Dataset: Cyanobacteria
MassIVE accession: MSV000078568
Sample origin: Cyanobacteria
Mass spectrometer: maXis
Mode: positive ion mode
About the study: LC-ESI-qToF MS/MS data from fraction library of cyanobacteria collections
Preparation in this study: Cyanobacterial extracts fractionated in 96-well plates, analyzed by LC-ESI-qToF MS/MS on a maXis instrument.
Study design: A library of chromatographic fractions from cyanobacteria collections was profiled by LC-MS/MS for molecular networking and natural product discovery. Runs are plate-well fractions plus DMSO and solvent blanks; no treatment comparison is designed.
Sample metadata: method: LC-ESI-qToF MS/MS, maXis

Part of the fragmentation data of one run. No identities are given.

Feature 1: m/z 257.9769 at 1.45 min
178.946 1.00
134.955 0.33
159.048 0.09
150.949 0.09
212.964 0.08
207.189 0.08
151.924 0.07
179.946 0.07
183.042 0.07
138.955 0.06
215.204 0.06
139.077 0.06
150.020 0.06
168.930 0.06
177.954 0.06
180.943 0.06
181.959 0.06
135.925 0.06
136.956 0.06
218.901 0.06
232.872 0.06
236.904 0.06

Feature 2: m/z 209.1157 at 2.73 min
209.116 1.00
191.102 0.10
109.102 0.10
133.067 0.09
161.064 0.09
203.048 0.09
150.052 0.08
193.091 0.08
193.121 0.08
139.044 0.08
136.038 0.08
151.078 0.08
162.031 0.08
180.044 0.08
161.100 0.08
162.059 0.08
172.046 0.08
127.044 0.08
186.999 0.08
127.073 0.08
185.105 0.08
165.098 0.07

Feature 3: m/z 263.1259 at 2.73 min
185.117 1.00
263.129 0.33
220.103 0.22
261.127 0.12
233.093 0.11
121.106 0.10
205.058 0.09
222.016 0.09
205.098 0.08
155.973 0.08
217.065 0.08
143.070 0.08
243.092 0.08
181.090 0.08
223.079 0.08
235.068 0.08
212.993 0.08
121.011 0.07
129.005 0.07
224.080 0.07
151.110 0.07
197.119 0.07

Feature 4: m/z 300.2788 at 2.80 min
300.277 1.00
140.142 0.18
219.100 0.15
298.131 0.14
162.974 0.11
220.104 0.07
183.085 0.07
202.104 0.07
178.948 0.06
291.764 0.06
281.100 0.06
167.951 0.06
210.162 0.06
135.086 0.05
221.105 0.05
222.036 0.05
223.132 0.05
283.267 0.05
243.014 0.05
109.100 0.05
263.730 0.05
275.199 0.05

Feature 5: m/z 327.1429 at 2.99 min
327.143 1.00
223.092 0.05
213.073 0.05
291.197 0.04
224.098 0.02
309.206 0.02
273.184 0.02
171.105 0.02
109.102 0.01
292.200 0.01
229.107 0.01
325.157 0.01
307.191 0.01
187.057 0.01
287.125 0.01
222.122 0.01
163.079 0.01
282.052 0.01
185.132 0.01
248.101 0.01
298.208 0.01
112.085 0.01

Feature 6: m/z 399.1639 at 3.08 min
399.165 1.00
213.147 0.52
295.188 0.11
295.113 0.10
397.194 0.10
189.096 0.08
388.913 0.08
149.100 0.07
205.089 0.07
105.033 0.07
235.140 0.07
246.052 0.07
333.124 0.07
195.071 0.07
237.149 0.07
344.288 0.07
151.075 0.07
159.975 0.07
215.934 0.07
278.052 0.07
124.993 0.06
165.089 0.06

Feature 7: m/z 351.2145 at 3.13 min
351.214 1.00
349.193 0.32
245.141 0.06
95.084 0.06
189.140 0.06
143.938 0.06
107.052 0.06
133.065 0.05
160.083 0.05
332.158 0.05
151.075 0.05
162.005 0.05
243.132 0.05
285.062 0.05
163.114 0.05
237.091 0.05
201.146 0.05
247.124 0.05
258.138 0.05
166.130 0.05
289.176 0.05
148.018 0.05

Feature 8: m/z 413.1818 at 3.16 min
413.178 1.00
213.146 0.12
392.181 0.12
311.179 0.11
177.058 0.11
189.096 0.11
249.011 0.11
250.083 0.11
352.277 0.11
144.825 0.11
229.127 0.11
306.144 0.10
153.056 0.10
214.072 0.10
156.102 0.10
195.031 0.10
262.139 0.10
221.136 0.09
224.087 0.09
318.134 0.09
363.345 0.09
95.055 0.09

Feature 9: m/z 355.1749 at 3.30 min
355.173 1.00
353.169 0.13
227.090 0.13
353.233 0.10
263.088 0.09
277.060 0.08
295.067 0.08
195.933 0.06
235.210 0.06
149.073 0.06
269.121 0.06
277.183 0.06
167.041 0.06
245.032 0.05
247.130 0.05
251.119 0.05
319.225 0.05
301.214 0.05
170.124 0.05
186.008 0.05
219.110 0.05
222.983 0.05

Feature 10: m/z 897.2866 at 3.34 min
460.137 1.00
461.141 0.26
462.140 0.12
442.127 0.06
316.123 0.05
464.124 0.05
460.197 0.05
463.147 0.04
427.274 0.04
391.287 0.04
897.286 0.04
196.072 0.04
338.094 0.04
438.155 0.03
501.084 0.03
193.132 0.03
209.090 0.03
295.074 0.03
462.230 0.03
467.281 0.03
675.684 0.03
360.138 0.03

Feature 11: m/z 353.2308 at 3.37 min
353.230 1.00
307.189 0.46
351.212 0.36
209.116 0.18
305.170 0.09
335.219 0.08
306.180 0.07
206.131 0.07
180.113 0.07
336.233 0.06
275.166 0.06
277.175 0.06
266.183 0.06
264.164 0.05
308.192 0.05
275.120 0.04
273.179 0.04
298.183 0.04
191.107 0.04
273.916 0.04
111.034 0.04
169.103 0.04

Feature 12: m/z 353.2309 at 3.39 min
353.231 1.00
307.187 0.35
209.116 0.23
351.213 0.18
335.219 0.14
266.186 0.12
180.115 0.10
265.180 0.08
350.213 0.07
181.113 0.07
109.065 0.07
308.193 0.06
210.119 0.05
305.172 0.05
336.224 0.05
351.144 0.05
205.086 0.05
295.204 0.04
219.110 0.04
254.166 0.04
271.165 0.04
332.187 0.04

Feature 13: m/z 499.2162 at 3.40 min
499.217 1.00
213.075 0.23
299.113 0.17
223.096 0.14
309.127 0.12
484.811 0.11
497.241 0.11
452.680 0.10
203.147 0.09
195.062 0.09
233.112 0.09
341.086 0.09
142.944 0.08
247.121 0.08
387.176 0.08
497.210 0.08
319.200 0.08
311.056 0.08
480.308 0.08
302.803 0.08
213.034 0.07
497.105 0.07

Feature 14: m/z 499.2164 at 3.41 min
499.216 1.00
309.131 0.06
299.114 0.06
301.675 0.06
295.139 0.05
367.030 0.05
213.153 0.04
241.002 0.04
213.075 0.04
449.268 0.04
108.076 0.04
166.007 0.04
341.167 0.04
460.138 0.04
167.080 0.04
249.080 0.04
440.286 0.04
216.098 0.04
224.114 0.04
297.167 0.04
381.670 0.04
405.284 0.04

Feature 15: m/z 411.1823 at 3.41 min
411.183 1.00
409.226 0.09
331.191 0.08
176.105 0.08
344.653 0.07
155.109 0.07
360.172 0.07
209.156 0.06
224.159 0.06
317.187 0.06
191.041 0.06
224.108 0.06
289.105 0.06
325.104 0.06
318.166 0.06
149.030 0.06
166.058 0.06
171.112 0.06
249.124 0.06
202.996 0.06
205.072 0.06
247.074 0.06

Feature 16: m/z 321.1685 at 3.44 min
321.167 1.00
319.225 0.34
245.080 0.10
319.144 0.05
162.973 0.04
301.168 0.04
240.992 0.04
179.134 0.03
206.119 0.03
276.127 0.03
162.109 0.03
224.057 0.03
246.088 0.03
169.036 0.02
306.116 0.02
105.066 0.02
179.102 0.02
196.111 0.02
248.954 0.02
163.114 0.02
193.132 0.02
282.032 0.02

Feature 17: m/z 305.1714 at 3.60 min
305.171 1.00
253.216 0.27
217.193 0.18
290.199 0.17
207.210 0.16
235.208 0.16
153.073 0.11
303.201 0.10
297.043 0.10
149.137 0.10
141.072 0.09
289.177 0.09
92.061 0.09
147.080 0.09
93.072 0.09
119.057 0.09
267.166 0.09
173.133 0.09
226.962 0.09
231.107 0.09
121.104 0.08
228.112 0.08

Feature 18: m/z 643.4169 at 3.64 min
333.203 1.00
355.187 0.22
334.205 0.15
335.217 0.09
335.186 0.09
309.213 0.07
353.239 0.07
357.202 0.07
311.216 0.07
331.182 0.06
275.199 0.06
239.099 0.05
311.243 0.05
335.117 0.05
641.365 0.05
251.116 0.04
257.102 0.04
270.213 0.04
566.359 0.04
225.215 0.04
501.277 0.04
141.072 0.04

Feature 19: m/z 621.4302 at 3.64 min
333.204 1.00
334.207 0.24
311.220 0.17
315.192 0.07
355.183 0.07
335.218 0.05
308.185 0.04
331.192 0.04
603.378 0.04
316.190 0.04
392.241 0.04
310.172 0.04
233.099 0.04
338.291 0.04
338.123 0.03
328.191 0.03
477.781 0.03
330.170 0.03
358.207 0.03
465.287 0.03
176.029 0.03
179.068 0.03

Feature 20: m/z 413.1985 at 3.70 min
413.197 1.00
119.085 0.33
333.205 0.26
334.201 0.09
385.142 0.09
273.106 0.08
297.187 0.08
147.046 0.08
334.237 0.08
349.159 0.08
117.072 0.08
199.192 0.08
365.141 0.08
111.117 0.07
355.399 0.07
257.116 0.07
107.086 0.07
410.698 0.07
185.101 0.06
209.096 0.06
239.157 0.06
149.095 0.06

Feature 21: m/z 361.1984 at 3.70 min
361.199 1.00
291.190 0.11
359.219 0.10
282.002 0.09
185.026 0.08
283.173 0.08
342.138 0.08
178.081 0.07
281.140 0.07
137.099 0.07
112.982 0.07
127.007 0.07
257.112 0.07
299.208 0.07
333.098 0.07
354.109 0.07
213.124 0.06
253.056 0.06
273.178 0.06
319.138 0.06
342.215 0.06
97.099 0.06

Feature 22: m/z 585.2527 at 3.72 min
585.249 1.00
309.136 0.21
395.168 0.16
333.203 0.14
195.063 0.13
299.106 0.13
214.110 0.09
576.234 0.09
503.283 0.08
367.139 0.08
368.171 0.08
281.101 0.07
437.191 0.07
490.334 0.07
227.106 0.07
213.067 0.07
183.028 0.07
223.095 0.06
307.193 0.06
350.158 0.06
471.187 0.06
485.257 0.06

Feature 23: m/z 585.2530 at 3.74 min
585.250 1.00
395.166 0.13
309.131 0.12
195.062 0.09
299.118 0.09
223.095 0.08
385.169 0.07
333.198 0.07
367.133 0.07
281.107 0.06
303.156 0.06
386.156 0.06
471.171 0.06
173.080 0.05
275.163 0.04
253.025 0.04
233.157 0.04
345.285 0.04
315.162 0.04
107.085 0.04
191.083 0.04
283.833 0.04

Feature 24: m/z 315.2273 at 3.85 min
239.162 1.00
315.225 0.33
240.165 0.11
295.221 0.07
313.176 0.06
151.109 0.06
211.156 0.06
239.207 0.06
117.078 0.06
269.157 0.06
105.071 0.06
149.132 0.06
251.192 0.06
144.957 0.06
177.100 0.06
197.141 0.06
275.331 0.05
178.078 0.05
185.129 0.05
155.114 0.05
231.062 0.05
285.277 0.05

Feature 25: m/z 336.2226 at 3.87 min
336.220 1.00
300.770 0.26
169.101 0.25
123.080 0.24
231.140 0.23
199.113 0.23
127.012 0.22
210.046 0.22
203.113 0.21
194.126 0.21
143.086 0.21
101.059 0.20
221.192 0.20
217.170 0.20
157.105 0.19
171.125 0.19
217.196 0.19
105.070 0.18
117.074 0.18
216.174 0.18
334.208 0.18
119.085 0.18

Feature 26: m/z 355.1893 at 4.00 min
355.188 1.00
103.076 0.19
291.197 0.10
177.125 0.09
237.091 0.08
295.160 0.08
324.032 0.08
339.200 0.08
131.079 0.08
277.152 0.08
119.074 0.08
252.177 0.08
279.039 0.08
301.220 0.08
353.265 0.08
139.110 0.07
289.172 0.07
325.165 0.07
171.105 0.07
225.066 0.07
235.170 0.07
277.177 0.07

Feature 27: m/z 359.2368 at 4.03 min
359.237 1.00
357.203 0.31
281.210 0.14
125.097 0.12
181.076 0.12
313.209 0.11
131.086 0.11
280.196 0.10
339.259 0.10
311.084 0.10
161.092 0.09
247.133 0.09
149.099 0.08
260.204 0.08
156.109 0.08
185.132 0.08
343.216 0.08
173.099 0.08
249.174 0.08
251.065 0.08
310.845 0.08
165.126 0.08

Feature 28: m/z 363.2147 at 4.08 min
363.213 1.00
361.239 0.18
345.137 0.11
360.233 0.09
233.078 0.09
230.119 0.08
311.140 0.08
245.107 0.08
272.117 0.08
123.082 0.08
110.038 0.07
119.087 0.07
187.114 0.07
230.043 0.07
155.067 0.07
231.086 0.07
147.099 0.07
161.059 0.07
167.083 0.07
346.244 0.07
177.179 0.07
213.124 0.07

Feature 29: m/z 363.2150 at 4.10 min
363.214 1.00
361.237 0.11
324.122 0.09
360.218 0.09
289.177 0.08
251.163 0.08
190.994 0.08
305.162 0.08
341.181 0.08
242.286 0.07
297.085 0.07
323.169 0.07
129.073 0.07
139.108 0.07
195.120 0.07
303.957 0.07
254.963 0.07
169.031 0.07
189.134 0.07
229.178 0.07
268.094 0.07
125.099 0.06

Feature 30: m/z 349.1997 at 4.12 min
349.198 1.00
229.100 0.04
223.132 0.04
347.227 0.03
256.083 0.03
347.253 0.03
247.114 0.02
141.096 0.02
263.025 0.02
300.332 0.02
329.147 0.02
129.057 0.02
151.095 0.02
311.281 0.02
235.112 0.02
272.199 0.02
275.145 0.02
153.063 0.02
142.124 0.02
266.984 0.02
134.102 0.02
309.195 0.02
